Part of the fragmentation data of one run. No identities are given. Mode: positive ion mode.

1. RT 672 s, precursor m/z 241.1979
(93.0371, 100)
(75.0267, 42)
(241.1981, 33)
(116.0529, 25)
(200.2015, 12)
(115.0579, 7)
(213.1677, 5)
(57.0707, 5)
(77.0422, 3)
(55.0549, 3)

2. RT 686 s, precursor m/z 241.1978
(93.0371, 100)
(75.0267, 35)
(241.1979, 34)
(116.0527, 22)
(200.2002, 18)
(115.0575, 9)
(69.0706, 5)
(57.0706, 4)
(55.0551, 3)
(81.0705, 3)

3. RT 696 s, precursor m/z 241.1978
(93.0371, 100)
(75.0267, 40)
(241.1979, 29)
(116.0528, 23)
(200.2007, 13)
(115.0577, 8)
(213.1669, 5)
(69.0705, 4)
(88.0767, 4)
(97.1017, 3)

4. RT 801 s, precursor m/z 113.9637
(72.9377, 100)
(79.0548, 99)
(83.0860, 99)
(55.0551, 62)
(68.0500, 50)
(96.0808, 42)
(86.0721, 40)

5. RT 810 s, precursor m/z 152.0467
(111.0204, 100)
(88.0047, 61)
(115.9642, 51)
(97.0099, 26)
(133.9745, 20)
(138.9798, 14)
(116.9723, 8)
(100.0145, 7)
(78.9994, 6)
(139.9878, 4)

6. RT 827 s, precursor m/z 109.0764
(109.0764, 100)
(68.0502, 5)
(72.9378, 5)
(87.0049, 3)
(70.9426, 3)
(104.8701, 3)

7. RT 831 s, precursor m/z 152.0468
(111.0205, 100)
(88.0048, 68)
(115.9643, 44)
(97.0100, 23)
(133.9747, 17)
(138.9800, 11)
(100.0147, 8)
(116.9724, 7)
(78.9994, 6)
(113.9639, 4)

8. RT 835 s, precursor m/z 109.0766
(109.0765, 100)
(68.0502, 6)
(87.0047, 4)
(90.9483, 3)
(72.9379, 2)

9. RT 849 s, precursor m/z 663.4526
(57.0708, 100)
(495.2661, 91)
(327.0781, 85)
(663.4542, 81)
(439.2033, 70)
(383.1407, 38)
(251.0464, 12)
(607.3870, 10)
(147.1163, 7)
(91.0550, 6)

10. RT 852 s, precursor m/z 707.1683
(707.1682, 100)
(57.0708, 22)
(495.2657, 21)
(327.0795, 15)
(663.4521, 14)
(496.2685, 9)
(91.0582, 7)
(439.2026, 7)
(383.1405, 7)
(664.4521, 6)

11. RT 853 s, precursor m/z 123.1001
(123.1001, 100)
(83.0610, 2)
(80.0581, 1)
(76.0891, 1)
(64.8921, 1)

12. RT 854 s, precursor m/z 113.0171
(58.0659, 100)
(83.0610, 89)
(84.0893, 48)
(70.0659, 30)
(76.0988, 25)

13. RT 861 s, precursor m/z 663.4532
(663.4538, 100)
(57.0708, 89)
(327.0780, 74)
(495.2659, 58)
(439.2037, 50)
(383.1406, 26)
(607.3902, 10)
(251.0469, 8)
(147.1165, 5)
(91.0550, 5)

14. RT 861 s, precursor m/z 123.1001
(123.1002, 100)
(83.0612, 3)
(82.0658, 1)
(82.0741, 1)
(82.0529, 1)

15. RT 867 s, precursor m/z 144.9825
(121.9667, 100)
(62.9300, 57)
(144.9826, 19)
(103.9563, 12)
(80.9408, 4)
(130.9524, 3)
(88.0671, 2)

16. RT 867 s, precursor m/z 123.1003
(123.1005, 100)
(83.0612, 2)
(82.0534, 2)
(79.0552, 1)
(81.0707, 1)

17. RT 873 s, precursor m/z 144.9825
(121.9666, 100)
(62.9300, 58)
(144.9823, 26)
(103.9562, 16)

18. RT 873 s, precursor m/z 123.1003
(123.1003, 100)
(82.0532, 3)
(83.0611, 2)
(82.0660, 1)
(108.0768, 1)

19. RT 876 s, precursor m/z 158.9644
(90.9774, 100)
(72.0452, 21)
(72.0819, 9)
(102.0924, 7)
(114.0550, 5)
(141.0187, 4)
(118.0872, 4)
(131.0817, 4)
(63.9591, 3)
(76.9336, 3)

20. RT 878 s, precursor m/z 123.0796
(83.0613, 100)
(82.0659, 76)
(80.0584, 51)
(108.0770, 35)

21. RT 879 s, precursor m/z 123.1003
(123.1003, 100)
(83.0611, 2)
(80.0584, 1)
(82.0532, 1)
(108.0768, 1)
(82.0742, 1)

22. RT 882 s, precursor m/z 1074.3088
(91.0581, 100)
(114.0738, 28)
(73.0476, 26)
(285.0101, 20)
(299.0630, 17)
(355.0706, 15)
(167.0559, 15)
(225.0434, 13)
(371.1010, 13)
(286.0092, 7)

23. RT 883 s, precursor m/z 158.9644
(90.9774, 100)
(72.0453, 17)
(72.0815, 5)
(58.0661, 4)
(114.0555, 3)
(143.9796, 3)
(70.0297, 3)
(130.9181, 2)

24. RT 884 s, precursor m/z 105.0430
(64.0167, 100)
(61.0850, 9)
(62.9879, 5)

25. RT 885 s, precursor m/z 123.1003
(123.1004, 100)
(82.0534, 2)
(83.0611, 2)
(82.0659, 1)

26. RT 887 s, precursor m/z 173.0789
(173.0789, 100)
(90.9776, 22)
(132.0815, 17)
(86.0973, 11)
(100.1129, 10)
(145.0981, 10)
(118.0664, 9)
(159.1053, 7)
(168.1240, 7)
(58.0661, 6)

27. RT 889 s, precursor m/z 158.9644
(90.9774, 100)
(72.0452, 11)
(58.0661, 4)
(72.0817, 3)
(99.9932, 3)
(70.9786, 3)
(57.0708, 2)
(69.9449, 2)
(152.8721, 2)

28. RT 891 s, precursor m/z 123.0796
(82.0532, 100)
(83.0611, 91)

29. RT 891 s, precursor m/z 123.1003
(123.1003, 100)
(82.0533, 2)
(83.0611, 2)
(82.0660, 1)
(81.0704, 1)

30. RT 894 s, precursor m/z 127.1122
(57.0345, 100)
(127.1123, 11)

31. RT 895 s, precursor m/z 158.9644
(90.9774, 100)
(72.0453, 13)
(72.0818, 3)
(114.0556, 3)
(54.8964, 2)
(148.8772, 2)
(113.9764, 2)
(66.0316, 2)

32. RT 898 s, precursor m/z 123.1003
(123.1004, 100)
(82.0534, 10)
(83.0612, 3)
(80.0582, 1)

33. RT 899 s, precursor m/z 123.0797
(83.0613, 100)
(82.0538, 94)
(82.0658, 68)
(59.9889, 39)
(79.0548, 39)

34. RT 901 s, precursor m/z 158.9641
(90.9772, 100)
(72.0452, 10)
(114.0557, 4)
(58.0659, 4)
(154.8416, 2)
(106.8479, 2)

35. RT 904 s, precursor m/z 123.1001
(123.1003, 100)
(82.0532, 3)
(83.0612, 2)
(108.0767, 1)
(82.0655, 1)

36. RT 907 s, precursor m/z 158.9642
(90.9772, 100)
(72.0451, 11)
(58.0660, 3)
(62.9824, 2)

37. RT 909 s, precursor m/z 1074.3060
(91.0579, 100)
(114.0738, 31)
(73.0475, 25)
(285.0093, 25)
(299.0613, 22)
(167.0562, 17)
(225.0419, 13)
(268.9786, 12)
(283.0312, 9)
(300.0633, 9)

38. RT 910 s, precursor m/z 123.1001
(123.1002, 100)
(82.0531, 3)
(83.0610, 2)
(80.0586, 1)

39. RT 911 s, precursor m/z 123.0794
(83.0611, 100)
(102.0426, 88)

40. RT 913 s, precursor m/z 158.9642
(90.9772, 100)
(72.0453, 10)
(114.0557, 3)
(72.0816, 3)
(147.1755, 2)

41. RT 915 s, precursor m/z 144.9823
(121.9665, 100)
(62.9299, 57)
(144.9822, 23)
(103.9562, 16)
(78.1072, 3)

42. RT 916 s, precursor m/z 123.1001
(123.1001, 100)
(82.0533, 2)
(83.0612, 2)
(82.0658, 1)

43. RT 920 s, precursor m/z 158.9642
(90.9773, 100)
(72.0453, 4)
(72.0816, 2)
(69.0802, 2)

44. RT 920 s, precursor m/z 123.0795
(82.0533, 100)
(83.0611, 36)
(82.0657, 13)
(80.0585, 12)

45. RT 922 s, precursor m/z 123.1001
(123.1001, 100)
(83.0610, 2)
(82.0532, 1)
(80.0584, 1)
(108.0766, 1)
(82.0657, 1)
(79.0550, 1)

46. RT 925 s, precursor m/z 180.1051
(180.1051, 100)
(96.9957, 35)
(60.0816, 32)
(116.9723, 14)
(139.9879, 8)
(120.0114, 8)
(57.9357, 4)
(113.9641, 3)
(99.0499, 2)
(74.9443, 2)

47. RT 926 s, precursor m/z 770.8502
(90.9773, 100)
(226.9516, 49)
(158.9642, 32)
(498.9028, 11)
(634.8796, 9)
(566.8913, 4)
(702.8594, 3)
(746.4576, 2)

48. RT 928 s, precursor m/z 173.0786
(173.0787, 100)
(90.9773, 63)
(132.0809, 11)
(86.0971, 4)

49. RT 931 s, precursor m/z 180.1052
(180.1051, 100)
(96.9957, 34)
(60.0816, 33)
(116.9722, 12)
(139.9878, 6)
(120.0114, 6)
(57.9357, 4)
(78.9854, 3)
(98.9617, 1)
(115.0059, 1)

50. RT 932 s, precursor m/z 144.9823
(121.9664, 100)
(62.9299, 61)
(144.9823, 22)
(103.9558, 15)
(111.0826, 2)

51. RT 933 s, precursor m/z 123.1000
(123.1001, 100)
(83.0611, 2)
(82.0659, 2)
(79.0550, 1)
(108.0765, 1)

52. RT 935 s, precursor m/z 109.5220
(68.0503, 100)
(69.4508, 90)
(82.5253, 88)
(53.7268, 86)
(69.6226, 83)

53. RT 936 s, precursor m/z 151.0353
(115.9644, 100)
(111.0206, 57)
(88.0049, 55)
(133.9748, 30)
(97.0101, 30)
(138.9802, 26)
(116.9723, 16)
(128.0195, 15)
(100.0248, 8)
(113.9640, 7)

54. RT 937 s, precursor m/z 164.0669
(100.0249, 100)
(123.0406, 37)
(140.9726, 37)
(118.0352, 31)
(82.0145, 16)
(141.0509, 15)
(113.9643, 9)
(81.9361, 7)
(123.9703, 4)
(68.9181, 4)

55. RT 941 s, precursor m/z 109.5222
(72.9379, 100)
(69.0704, 81)
(69.0735, 78)
(78.9247, 41)

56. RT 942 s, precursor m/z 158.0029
(125.0028, 100)
(97.0082, 65)
(106.9924, 44)
(55.9353, 32)
(78.9978, 16)
(148.0185, 15)
(130.0082, 12)
(120.0238, 10)
(128.9511, 9)
(72.9379, 7)

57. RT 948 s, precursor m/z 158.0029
(125.0028, 100)
(97.0081, 59)
(106.9924, 47)
(55.9353, 45)
(78.9977, 16)
(148.0184, 13)
(128.9508, 12)
(130.0080, 10)
(72.9380, 9)
(146.9615, 8)

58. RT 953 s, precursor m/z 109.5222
(72.9379, 100)
(87.0046, 92)
(90.9479, 37)
(78.1083, 31)
(67.0862, 28)

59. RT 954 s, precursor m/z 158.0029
(125.0028, 100)
(97.0082, 65)
(55.9353, 58)
(106.9924, 48)
(128.9510, 19)
(78.9978, 15)
(146.9616, 13)
(148.0187, 10)
(72.9379, 8)
(130.0079, 8)

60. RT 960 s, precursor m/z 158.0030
(125.0028, 100)
(55.9353, 75)
(97.0082, 60)
(106.9924, 46)
(128.9510, 22)
(78.9978, 15)
(146.9613, 12)
(72.9379, 11)
(135.9456, 10)
(153.9561, 9)

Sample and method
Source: Mus musculus
Acquired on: Q Exactive
Preparation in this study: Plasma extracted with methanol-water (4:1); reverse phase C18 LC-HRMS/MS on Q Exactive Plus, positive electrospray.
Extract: methanol-water (4:1)
Strain: C57Bl/6j
Health: healthy
Method: C18 positive, Q Exactive Plus
Treatment: prebiotic
Material: blood plasma
Dataset: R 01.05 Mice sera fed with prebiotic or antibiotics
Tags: C57Bl/6, Mice, plasma
Accession: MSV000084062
